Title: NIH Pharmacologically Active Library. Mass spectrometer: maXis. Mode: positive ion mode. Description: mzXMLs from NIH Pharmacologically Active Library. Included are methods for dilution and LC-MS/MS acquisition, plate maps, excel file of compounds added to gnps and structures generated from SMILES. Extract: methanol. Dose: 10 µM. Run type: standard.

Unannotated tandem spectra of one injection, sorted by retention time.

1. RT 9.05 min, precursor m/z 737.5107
Ion m/z  Height
117.093  0.31
158.963  0.48
220.098  0.29
226.953  0.41
233.154  0.29
469.977  0.34
495.318  0.32
537.391  0.39
566.346  0.32
636.922  0.30
656.856  0.38
723.397  0.33
735.487  0.38
737.504  1.00

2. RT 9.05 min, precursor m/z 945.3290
Ion m/z  Height
103.070  0.18
158.962  0.35
159.958  0.17
192.043  0.20
221.974  0.18
226.948  1.00
227.949  0.16
265.960  0.17
294.948  0.17
329.240  0.18
337.789  0.19
401.942  0.17
469.947  0.18
791.511  0.17

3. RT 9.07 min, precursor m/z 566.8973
Ion m/z  Height
82.941  0.29
158.966  0.90
162.049  0.28
226.948  0.97
227.950  0.53
255.228  0.31
288.160  0.32
352.273  0.33
451.086  0.30
503.386  0.33
563.372  0.84
564.380  1.00
564.524  0.45
565.349  0.42

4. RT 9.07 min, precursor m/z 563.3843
Ion m/z  Height
158.962  0.62
226.950  0.28
240.965  0.34
287.194  0.38
287.225  0.38
297.251  0.32
315.218  0.30
340.218  0.36
491.269  0.32
503.332  0.31
561.294  0.28
561.358  0.32
561.394  0.43
563.378  1.00

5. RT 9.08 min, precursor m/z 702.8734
Ion m/z  Height
129.993  0.35
158.962  0.46
185.107  0.32
226.951  1.00
258.939  0.27
261.141  0.33
265.968  0.28
298.880  0.28
431.673  0.28
502.346  0.29
537.397  0.39
629.470  0.28
673.931  0.28
700.412  0.31

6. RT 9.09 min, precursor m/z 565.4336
Ion m/z  Height
158.959  0.24
166.067  0.20
226.219  0.20
226.952  0.71
262.896  0.21
290.075  0.18
294.939  0.23
296.328  0.18
297.831  0.20
313.182  0.29
469.083  0.21
522.265  0.20
539.197  0.18
563.366  1.00

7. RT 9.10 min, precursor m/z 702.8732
Ion m/z  Height
106.957  0.24
225.044  0.22
226.948  1.00
265.964  0.38
374.156  0.25
394.214  0.27
428.717  0.23
430.887  0.23
500.331  0.24
540.399  0.23
612.906  0.26
688.475  0.28
700.850  0.29
700.982  0.24

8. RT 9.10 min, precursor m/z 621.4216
Ion m/z  Height
168.934  0.27
240.957  1.00
242.954  0.44
286.932  0.18
313.182  0.25
314.181  0.17
409.148  0.18
411.142  0.21
577.320  0.21
578.334  0.24
579.328  0.33
580.337  0.18
619.398  0.22
621.415  0.33

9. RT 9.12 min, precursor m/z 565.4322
Ion m/z  Height
90.979  0.20
136.055  0.21
140.955  0.19
158.967  0.44
184.925  0.18
187.108  0.20
209.167  0.19
226.948  0.58
257.148  0.21
283.248  0.20
392.162  0.17
516.310  0.30
549.324  0.23
563.368  1.00

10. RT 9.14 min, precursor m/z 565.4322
Ion m/z  Height
132.918  0.22
157.134  0.22
226.949  0.56
258.136  0.27
272.848  0.24
297.330  0.22
304.859  0.26
369.201  0.23
398.240  0.22
427.215  0.22
431.264  0.24
522.338  0.26
563.369  1.00
565.425  0.89

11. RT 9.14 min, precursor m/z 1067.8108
Ion m/z  Height
106.953  0.11
242.856  0.12
263.190  0.13
313.177  0.50
314.177  0.26
314.215  0.11
329.186  0.11
446.768  0.11
526.271  0.12
537.397  0.20
538.385  0.16
553.385  1.00
554.389  0.60
555.396  0.15

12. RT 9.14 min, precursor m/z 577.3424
Ion m/z  Height
104.999  0.45
168.942  0.37
188.947  0.37
196.951  0.37
240.963  1.00
306.888  0.37
344.845  0.37
410.144  0.42
532.329  0.37
538.279  0.49
552.988  0.54
557.951  0.46
571.640  0.52
575.407  0.60

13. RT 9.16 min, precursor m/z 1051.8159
Ion m/z  Height
129.982  0.05
305.203  0.05
306.901  0.06
327.833  0.05
459.495  0.05
487.320  0.05
536.083  0.04
537.395  1.00
538.397  0.34
539.399  0.17
540.423  0.05
554.328  0.08
572.445  0.05
884.740  0.05

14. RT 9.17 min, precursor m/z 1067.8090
Ion m/z  Height
107.939  0.13
129.984  0.13
276.867  0.16
312.164  0.16
313.177  0.55
314.194  0.32
382.827  0.15
537.405  0.17
551.123  0.13
553.387  1.00
554.384  0.47
554.900  0.14
555.398  0.18
592.901  0.15

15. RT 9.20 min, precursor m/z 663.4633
Ion m/z  Height
149.926  0.50
327.074  0.66
327.913  0.41
328.078  0.46
376.289  0.38
383.130  0.77
439.211  0.79
440.204  0.66
442.208  0.38
495.266  0.74
551.329  1.00
607.383  0.47
661.453  0.44
663.455  0.41

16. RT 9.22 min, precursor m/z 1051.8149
Ion m/z  Height
216.927  0.21
257.025  0.14
273.141  0.13
289.951  0.14
314.177  0.17
448.483  0.18
465.746  0.16
537.339  0.14
537.399  1.00
538.395  0.48
539.392  0.18
667.362  0.13
724.759  0.13
727.548  0.15

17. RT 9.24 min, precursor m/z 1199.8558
Ion m/z  Height
50.919  0.24
177.020  0.20
208.139  0.27
216.918  0.23
247.056  0.26
441.058  0.23
483.716  0.25
537.389  1.00
538.397  0.49
539.389  0.26
540.383  0.22
685.430  0.25
836.667  0.28
974.074  0.23

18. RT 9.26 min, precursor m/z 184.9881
Ion m/z  Height
70.022  0.45
98.960  1.00
100.959  0.34
101.943  0.40
102.932  0.37
115.968  0.43
116.972  0.77
118.938  0.34
118.968  0.45
124.951  0.38
126.968  0.83
128.046  0.38
143.965  0.40
158.096  0.35

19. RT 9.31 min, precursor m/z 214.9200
Ion m/z  Height
96.926  1.00
98.967  0.49
112.912  0.50
126.974  0.41
127.909  0.52
128.049  0.47
130.935  0.43
134.001  0.42
143.955  0.43
149.999  0.51
162.912  0.49
183.094  0.39
186.061  0.44
192.952  0.47

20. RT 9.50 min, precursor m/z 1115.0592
Ion m/z  Height
75.903  0.17
100.897  0.16
134.091  0.25
165.987  0.19
192.021  0.45
194.037  1.00
195.033  0.30
196.033  0.67
404.896  0.20
538.399  0.18
865.052  0.16
875.474  0.16
941.012  0.15
957.747  0.23

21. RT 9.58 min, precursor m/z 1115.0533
Ion m/z  Height
114.106  0.15
148.997  0.14
152.120  0.21
178.019  0.14
188.057  0.22
192.025  0.37
194.034  1.00
196.033  0.73
197.043  0.23
756.420  0.19
854.549  0.14
919.481  0.14
944.001  0.15
1109.238  0.16

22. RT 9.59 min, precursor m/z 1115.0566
Ion m/z  Height
79.912  0.10
178.891  0.15
194.033  1.00
196.035  0.37
197.039  0.12
199.057  0.11
199.093  0.11
221.079  0.12
421.835  0.11
787.619  0.12
852.368  0.12
872.527  0.11
899.918  0.11
924.092  0.13

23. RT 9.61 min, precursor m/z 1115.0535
Ion m/z  Height
72.055  0.13
107.066  0.17
145.051  0.16
171.992  0.13
176.020  0.15
194.037  1.00
196.027  0.57
196.100  0.15
197.037  0.13
197.143  0.15
541.678  0.17
599.875  0.17
684.674  0.17
737.273  0.14

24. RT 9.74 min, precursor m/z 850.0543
Ion m/z  Height
299.931  0.24
339.932  0.26
422.812  0.29
444.810  0.28
455.817  0.31
471.882  0.20
556.321  0.35
582.604  0.27
594.685  0.35
675.964  0.28
708.640  0.21
723.654  0.22
807.999  1.00
808.054  0.24

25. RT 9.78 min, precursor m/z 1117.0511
Ion m/z  Height
142.011  0.19
153.833  0.16
192.030  0.10
194.034  1.00
195.028  0.11
196.033  0.26
198.106  0.13
221.980  0.10
642.541  0.13
644.813  0.13
685.019  0.11
864.000  0.11
902.852  0.15
908.098  0.12

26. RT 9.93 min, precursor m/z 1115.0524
Ion m/z  Height
44.971  0.19
94.096  0.22
167.056  0.19
193.785  0.22
194.033  1.00
194.076  0.26
195.030  0.29
196.032  0.36
765.616  0.25
769.398  0.20
782.627  0.21
823.065  0.22
949.512  0.28
1097.589  0.19
